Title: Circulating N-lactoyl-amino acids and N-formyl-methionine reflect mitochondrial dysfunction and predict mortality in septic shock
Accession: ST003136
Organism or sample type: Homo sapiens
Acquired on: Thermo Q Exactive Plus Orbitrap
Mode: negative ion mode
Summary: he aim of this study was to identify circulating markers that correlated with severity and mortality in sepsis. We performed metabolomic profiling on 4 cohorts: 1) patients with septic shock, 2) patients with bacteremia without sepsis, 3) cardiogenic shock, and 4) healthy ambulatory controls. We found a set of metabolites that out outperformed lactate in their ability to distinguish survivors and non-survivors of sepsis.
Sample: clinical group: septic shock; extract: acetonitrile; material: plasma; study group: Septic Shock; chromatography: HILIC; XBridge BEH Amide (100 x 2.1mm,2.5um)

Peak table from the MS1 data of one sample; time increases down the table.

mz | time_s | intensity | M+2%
87.020 | 159 | 7.6e4 | -
87.000 | 159 | 7.2e4 | -
104.007 | 159 | 7.2e4 | -
117.050 | 159 | 5.5e4 | -
123.045 | 159 | 5.0e4 | -
173.004 | 159 | 4.1e4 | -
164.035 | 159 | 3.8e4 | -
245.093 | 159 | 3.8e4 | -
243.082 | 159 | 3.7e4 | -
234.024 | 159 | 3.7e4 | -
495.025 | 159 | 3.6e4 | -
325.050 | 159 | 2.9e4 | -
131.035 | 160 | 4.1e5 | -
190.994 | 160 | 2.4e5 | -
136.052 | 160 | 2.2e5 | -
269.151 | 160 | 2.0e5 | -
149.045 | 160 | 1.8e5 | -
208.935 | 160 | 1.3e5 | -
194.906 | 160 | 1.2e5 | -
265.057 | 160 | 1.2e5 | -
87.015 | 160 | 8.3e4 | -
89.043 | 160 | 8.3e4 | -
194.004 | 160 | 8.0e4 | -
214.955 | 160 | 7.4e4 | -
281.051 | 160 | 7.3e4 | -
237.062 | 160 | 6.3e4 | -
483.062 | 160 | 5.5e4 | -
185.082 | 160 | 5.3e4 | -
180.034 | 160 | 4.8e4 | -
135.030 | 160 | 4.7e4 | -
206.968 | 160 | 4.5e4 | -
87.003 | 160 | 4.5e4 | -
287.072 | 160 | 4.1e4 | -
175.941 | 160 | 4.1e4 | -
99.926 | 160 | 3.7e4 | -
102.038 | 160 | 3.6e4 | -
230.929 | 160 | 3.4e4 | -
135.020 | 160 | 3.3e4 | -
161.082 | 160 | 3.3e4 | -
272.997 | 160 | 3.3e4 | -
446.291 | 160 | 3.2e4 | -
108.030 | 160 | 3.0e4 | -
127.001 | 161 | 2.9e5 | -
86.982 | 161 | 2.0e5 | -
221.034 | 161 | 1.7e5 | -
197.032 | 161 | 1.4e5 | -
148.983 | 161 | 1.1e5 | -
210.044 | 161 | 1.1e5 | -
86.999 | 161 | 8.3e4 | -
105.019 | 161 | 8.3e4 | -
117.052 | 161 | 7.8e4 | -
119.060 | 161 | 7.1e4 | -
151.997 | 161 | 6.8e4 | -
271.077 | 161 | 6.0e4 | -
274.976 | 161 | 6.0e4 | -
228.028 | 161 | 5.9e4 | -
361.089 | 161 | 5.6e4 | -
186.934 | 161 | 5.2e4 | -
165.078 | 161 | 4.4e4 | -
192.973 | 161 | 4.4e4 | -
220.046 | 161 | 4.3e4 | -
268.067 | 161 | 4.2e4 | -
170.991 | 161 | 4.1e4 | -
279.010 | 161 | 3.1e4 | -
300.992 | 161 | 3.0e4 | -
302.971 | 161 | 2.9e4 | -
219.037 | 162 | 5.0e5 | -
96.970 | 162 | 2.5e5 | -
137.036 | 162 | 1.1e5 | -
98.967 | 162 | 8.8e4 | -
125.024 | 162 | 7.1e4 | -
87.019 | 162 | 5.2e4 | -
210.932 | 162 | 5.1e4 | -
119.068 | 162 | 4.2e4 | -
225.008 | 162 | 4.2e4 | -
90.023 | 162 | 4.0e4 | -
234.963 | 162 | 4.0e4 | -
184.986 | 162 | 3.8e4 | -
218.989 | 164 | 1.9e5 | -
310.015 | 164 | 6.6e4 | -
307.005 | 164 | 5.4e4 | -
222.070 | 164 | 3.5e4 | -
346.098 | 164 | 3.4e4 | -
140.919 | 164 | 2.8e4 | -
125.036 | 165 | 2.6e5 | -
368.104 | 165 | 4.2e4 | -
121.033 | 165 | 3.4e4 | -
293.055 | 166 | 6.7e5 | 32
126.031 | 166 | 5.6e5 | -
227.087 | 166 | 2.1e5 | -
197.022 | 166 | 1.8e5 | -
165.092 | 166 | 1.3e5 | -
203.027 | 166 | 1.1e5 | -
203.042 | 166 | 9.2e4 | -
185.034 | 166 | 5.3e4 | -
199.019 | 166 | 5.1e4 | -
358.002 | 166 | 4.0e4 | -
257.078 | 167 | 6.3e5 | -
442.122 | 167 | 3.7e5 | -
161.046 | 167 | 3.4e5 | -
221.067 | 167 | 3.2e5 | -
320.074 | 167 | 2.4e5 | -
167.066 | 167 | 2.1e5 | -
206.018 | 167 | 1.5e5 | -
87.037 | 167 | 1.4e5 | -
212.981 | 167 | 9.2e4 | -
141.044 | 167 | 6.5e4 | -
205.035 | 167 | 6.2e4 | -
294.035 | 167 | 5.9e4 | -
151.993 | 167 | 4.2e4 | -
339.081 | 167 | 4.1e4 | -
281.089 | 167 | 3.8e4 | -
233.104 | 167 | 3.5e4 | -
237.973 | 167 | 3.5e4 | -
352.109 | 167 | 3.4e4 | -
255.082 | 167 | 3.0e4 | -
221.999 | 169 | 1.3e5 | -
125.900 | 169 | 1.2e5 | -
130.011 | 169 | 9.1e4 | -
317.099 | 169 | 7.8e4 | -
345.094 | 169 | 7.7e4 | -
346.089 | 169 | 5.7e4 | -
266.039 | 169 | 5.1e4 | -
283.962 | 169 | 4.9e4 | -
391.062 | 169 | 4.9e4 | -
147.977 | 169 | 4.8e4 | -
246.011 | 169 | 4.1e4 | -
348.104 | 169 | 3.9e4 | -
199.038 | 169 | 3.1e4 | -
211.055 | 169 | 3.0e4 | -
289.221 | 169 | 2.9e4 | -
377.095 | 169 | 2.9e4 | -
369.080 | 170 | 2.2e5 | -
247.032 | 170 | 6.6e4 | -
349.243 | 170 | 6.2e4 | -
215.990 | 170 | 6.0e4 | -
84.029 | 170 | 4.9e4 | -
249.062 | 170 | 4.7e4 | -
344.121 | 170 | 4.4e4 | -
339.002 | 170 | 3.9e4 | -
243.992 | 170 | 3.5e4 | -
245.231 | 170 | 2.9e4 | -
197.007 | 171 | 8.0e5 | 2
143.108 | 171 | 6.5e5 | -
87.012 | 171 | 2.3e5 | -
172.022 | 171 | 1.7e5 | -
328.115 | 171 | 8.9e4 | -
219.099 | 171 | 7.4e4 | -
171.986 | 171 | 5.9e4 | -
101.981 | 171 | 5.3e4 | -
436.136 | 171 | 4.8e4 | -
196.048 | 171 | 4.4e4 | -
268.019 | 171 | 3.9e4 | -
166.949 | 171 | 3.5e4 | -
154.996 | 171 | 3.2e4 | -
104.026 | 171 | 3.1e4 | -
200.017 | 173 | 5.7e5 | -
159.077 | 173 | 5.0e5 | -
169.012 | 173 | 4.4e5 | -
195.054 | 173 | 1.8e5 | -
144.967 | 173 | 1.2e5 | -
155.071 | 173 | 5.2e4 | -
385.077 | 173 | 4.6e4 | -
238.007 | 173 | 3.7e4 | -
163.061 | 173 | 3.7e4 | -
291.059 | 173 | 3.6e4 | -
94.005 | 173 | 2.9e4 | -
269.014 | 174 | 2.2e5 | -
146.966 | 174 | 2.0e5 | -
236.010 | 174 | 1.2e5 | -
288.049 | 174 | 8.9e4 | -
117.051 | 174 | 8.3e4 | -
227.054 | 174 | 4.9e4 | -
133.051 | 174 | 3.6e4 | -
168.078 | 174 | 2.8e4 | -
86.970 | 175 | 1.6e5 | -
263.029 | 175 | 1.4e5 | -
186.041 | 175 | 1.1e5 | -
260.054 | 175 | 6.7e4 | -
87.019 | 175 | 5.5e4 | -
222.937 | 175 | 4.7e4 | -
180.926 | 175 | 4.2e4 | -
229.002 | 175 | 4.0e4 | -
71.050 | 175 | 3.9e4 | -
412.117 | 175 | 3.1e4 | -
200.033 | 176 | 2.0e5 | -
84.009 | 176 | 1.8e5 | -
370.084 | 176 | 3.9e4 | -
240.025 | 176 | 3.7e4 | -
262.033 | 176 | 2.8e4 | -
106.041 | 178 | 7.6e4 | -
125.024 | 178 | 7.3e4 | -
199.058 | 178 | 3.9e4 | -
97.066 | 178 | 3.9e4 | -
118.005 | 178 | 3.1e4 | -
151.061 | 179 | 3.8e5 | -
149.082 | 179 | 1.2e5 | -
91.040 | 179 | 4.0e4 | -
147.066 | 180 | 2.2e5 | -
134.047 | 180 | 7.8e4 | -
